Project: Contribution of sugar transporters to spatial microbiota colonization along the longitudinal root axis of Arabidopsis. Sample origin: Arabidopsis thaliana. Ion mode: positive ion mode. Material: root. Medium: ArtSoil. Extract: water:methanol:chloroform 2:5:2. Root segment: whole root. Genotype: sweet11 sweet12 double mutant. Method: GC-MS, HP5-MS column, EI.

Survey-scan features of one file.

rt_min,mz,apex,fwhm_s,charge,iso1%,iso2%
21.40,229.1,3.5e3,2,-,-,-
21.40,257.1,3.3e3,2,1,29,-
21.40,333.1,3.2e3,2,1,31,26
21.40,138.0,3.0e3,2,-,-,-
21.40,271.1,3.0e3,2,-,-,-
21.41,190.0,2.5e3,2,-,-,-
21.46,145.0,3.6e3,2,-,-,-
21.46,359.1,2.6e3,2,1,38,-
21.47,341.0,2.0e4,2,1,35,25
21.47,431.1,1.7e4,2,1,31,14
21.47,267.0,1.1e4,2,1,29,27
21.47,415.0,8.5e3,2,-,-,-
21.47,401.0,8.1e3,2,1,35,-
21.47,265.0,5.6e3,2,-,-,-
21.47,279.0,5.1e3,2,-,-,-
21.47,325.0,5.1e3,2,-,-,-
21.47,416.0,4.2e3,2,-,-,-
21.47,503.2,2.3e4,2,1,48,-
21.47,369.1,1.3e4,2,1,40,24
21.47,505.1,9.1e3,2,1,33,15
21.47,327.0,7.9e3,2,1,37,-
21.47,399.0,3.9e3,2,1,41,-
21.47,339.0,3.5e3,2,-,-,-
21.47,475.0,2.8e3,2,1,46,-
21.47,403.0,2.8e3,2,-,-,-
21.47,460.9,2.7e3,2,1,45,-
21.60,297.1,5.4e3,2,1,26,-
21.61,239.0,6.2e3,2,1,25,-
21.61,137.0,5.6e3,2,-,-,-
21.61,361.1,5.4e3,3,1,39,-
21.61,357.1,6.4e3,2,1,26,15
21.61,189.0,6.0e3,3,-,-,-
21.61,257.0,3.5e3,2,-,-,-
21.61,159.0,3.2e3,2,-,-,-
21.61,220.1,2.7e3,3,-,-,-
21.62,116.0,2.7e3,3,-,-,-
21.62,231.1,6.1e3,2,-,-,-
21.62,169.0,5.8e3,3,-,-,-
21.62,243.1,5.2e3,3,-,-,-
21.62,157.0,3.9e3,3,-,-,-
21.62,197.0,3.5e3,2,-,-,-
21.62,129.1,2.3e4,2,1,18,-
21.62,218.1,2.1e4,3,-,-,-
21.62,103.0,1.4e4,3,-,-,-
21.62,289.1,1.4e4,2,1,28,29
21.62,305.1,1.3e4,2,-,-,-
21.62,319.1,1.1e4,2,-,-,-
21.62,219.1,9.0e3,3,-,-,-
21.62,233.1,5.6e3,2,-,-,-
21.62,265.0,5.3e3,2,-,-,-
21.62,306.1,4.9e3,2,-,-,-
21.62,143.0,4.3e3,3,-,-,-
21.62,271.1,3.9e3,3,-,-,-
21.62,203.1,3.5e3,3,-,-,-
21.62,259.0,3.0e3,3,-,-,-
21.62,155.0,3.0e3,3,-,-,-
21.62,245.1,3.0e3,2,-,-,-
21.62,171.0,2.8e3,2,-,-,-
21.62,523.3,2.5e3,2,1,52,-
21.63,318.1,1.6e4,2,-,-,-
21.63,433.2,1.5e4,2,1,42,25
21.63,230.1,8.4e3,2,-,-,-
21.63,293.1,7.1e3,2,1,34,27
21.63,343.1,5.3e3,2,-,-,-
21.63,320.1,3.9e3,2,-,-,-
21.63,593.3,3.5e3,2,1,58,-
21.63,132.0,3.5e3,3,-,-,-
21.63,273.1,3.4e3,2,1,31,23
21.63,345.1,2.9e3,2,-,-,-
21.63,344.1,2.9e3,2,-,-,-
21.63,246.1,2.7e3,2,-,-,-
21.63,145.0,2.7e3,3,-,-,-
21.63,170.0,2.5e3,2,-,-,-
21.63,569.3,3.6e3,2,1,49,29
21.63,199.0,3.6e3,2,1,21,-
21.67,179.0,2.8e3,3,-,-,-
21.67,297.1,2.5e3,2,-,-,-
21.83,295.0,2.6e3,2,1,33,-
21.94,109.1,4.1e3,2,-,-,-
21.94,201.0,2.7e3,3,-,-,-
21.95,309.1,2.1e4,1,1,33,14
21.95,133.0,1.7e4,2,-,-,-
21.95,131.0,1.6e4,2,-,-,-
21.95,331.1,1.6e4,1,1,34,26
21.95,117.0,1.6e4,2,1,13,-
21.95,229.1,1.3e4,1,-,-,-
21.95,189.1,1.2e4,2,-,-,-
21.95,231.0,1.2e4,1,-,-,-
21.95,157.0,9.5e3,2,-,-,-
21.95,192.0,9.1e3,2,-,-,-
21.95,294.1,9.1e3,1,-,-,-
21.95,235.1,9.0e3,1,-,-,-
21.95,305.1,8.6e3,2,-,-,-
21.95,155.0,7.0e3,2,-,-,-
21.95,143.1,6.6e3,2,-,-,-
21.95,230.1,6.3e3,2,-,-,-
21.95,119.0,5.7e3,2,-,-,-
21.95,241.1,5.0e3,2,-,-,-
21.95,163.0,4.7e3,2,-,-,-
21.95,115.0,4.7e3,2,-,-,-
21.95,161.0,4.6e3,2,-,-,-
21.95,101.0,4.6e3,2,-,-,-
21.95,89.0,4.4e3,2,-,-,-
21.95,251.1,3.9e3,2,-,-,-
21.95,116.0,3.9e3,2,-,-,-
21.95,132.0,3.9e3,2,-,-,-
21.95,317.1,3.8e3,2,-,-,-
21.95,145.0,3.7e3,2,-,-,-
21.95,227.1,3.6e3,2,-,-,-
21.95,113.0,3.5e3,2,-,-,-
21.95,345.1,3.4e3,2,-,-,-
21.95,301.1,3.4e3,2,1,24,-
21.95,306.1,3.3e3,2,-,-,-
21.95,190.0,3.2e3,2,-,-,-
21.95,183.0,3.0e3,2,-,-,-
21.95,289.1,2.8e3,1,1,30,-
21.95,199.0,2.8e3,2,1,21,-
21.95,323.1,2.8e3,2,-,-,-
21.95,215.0,2.8e3,3,-,-,-
21.95,159.0,2.7e3,2,-,-,-
21.95,150.0,2.7e3,6,-,-,-
21.95,391.1,2.6e3,1,-,-,-
21.95,181.0,2.6e3,2,-,-,-
21.95,139.0,2.5e3,2,-,-,-
21.95,153.0,2.5e3,2,-,-,-
21.95,319.1,1.7e4,1,1,28,21
21.95,232.1,1.3e4,2,-,-,-
21.95,293.1,1.0e4,2,-,-,-
21.95,203.1,7.9e3,2,-,-,-
21.95,236.1,6.7e3,2,-,-,-
21.95,257.1,5.9e3,2,-,-,-
21.95,233.1,5.7e3,1,-,-,-
21.95,252.1,5.1e3,2,-,-,-
21.95,237.1,5.0e3,2,1,26,-
21.95,247.1,4.6e3,2,1,22,-
21.95,259.0,3.8e3,2,1,30,-
21.95,295.1,3.6e3,2,1,33,-
21.95,234.1,3.4e3,2,-,-,-
21.95,162.0,3.3e3,2,-,-,-
21.95,156.0,2.6e3,3,-,-,-
21.95,210.0,2.6e3,3,-,-,-
21.99,230.1,1.5e4,2,-,-,-
21.99,305.1,1.5e4,2,-,-,-
21.99,318.1,1.3e4,2,-,-,-
21.99,265.1,1.0e4,2,1,25,-
21.99,293.1,8.3e3,2,1,32,-
21.99,189.0,7.8e3,2,-,-,-
21.99,307.1,3.4e3,2,-,-,-
21.99,433.2,1.3e4,2,1,42,28
21.99,319.2,1.1e4,2,-,-,-
21.99,231.1,6.4e3,2,-,-,-
21.99,306.1,5.5e3,2,-,-,-
21.99,291.1,4.9e3,2,-,-,-
21.99,320.1,4.6e3,2,1,36,-
21.99,523.3,3.9e3,2,1,48,27
21.99,190.0,3.8e3,2,-,-,-
21.99,344.1,3.2e3,2,-,-,-
22.00,343.1,5.5e3,2,-,-,-
22.00,304.1,2.5e3,2,-,-,-
22.14,354.2,2.0e4,2,-,-,-
22.14,450.2,5.0e3,2,-,-,-
22.15,235.1,3.1e3,2,-,-,-
22.15,266.0,2.6e3,2,-,-,-
22.15,403.0,2.5e3,3,1,38,-
22.15,267.0,1.1e4,2,1,29,-
22.15,415.0,7.3e3,2,-,-,-
22.15,205.1,6.8e3,4,-,-,-
22.15,265.0,6.4e3,2,-,-,-
22.15,339.1,5.2e3,2,1,36,-
22.15,341.0,1.9e4,2,1,34,27
22.15,503.1,1.8e4,2,1,53,-
22.15,369.1,1.2e4,2,1,40,26
22.15,296.1,8.6e3,2,-,-,-
22.15,327.0,7.8e3,3,1,32,-
22.15,401.0,7.0e3,2,-,-,-
22.15,505.1,6.6e3,2,1,38,19
22.15,325.0,5.4e3,2,1,34,-
22.15,279.0,4.5e3,2,-,-,-
22.15,399.0,3.7e3,2,1,32,-
22.15,145.1,3.4e3,4,-,-,-
22.15,206.0,3.3e3,4,-,-,-
22.15,416.0,3.3e3,2,-,-,-
22.16,297.1,5.4e3,2,1,33,-
22.16,402.0,3.1e3,2,-,-,-
22.17,157.0,3.9e3,4,-,-,-
22.18,189.0,4.5e3,4,-,-,-
22.18,169.1,1.4e4,2,1,17,12
22.18,271.1,6.9e3,2,1,29,23
22.18,319.1,4.7e3,2,-,-,-
22.18,231.1,4.4e3,2,-,-,-
22.18,229.0,2.5e3,4,-,-,-
22.18,245.1,2.5e3,5,-,-,-
22.18,243.1,6.8e3,2,-,-,-
22.19,315.1,8.4e3,2,1,30,19
22.19,230.1,5.9e3,2,-,-,-
22.19,258.1,3.4e3,2,-,-,-
22.32,467.4,3.3e3,2,1,38,19
22.32,203.0,3.2e3,2,-,-,-
22.43,378.2,2.9e3,2,-,-,-
22.43,450.2,2.8e3,2,-,-,-
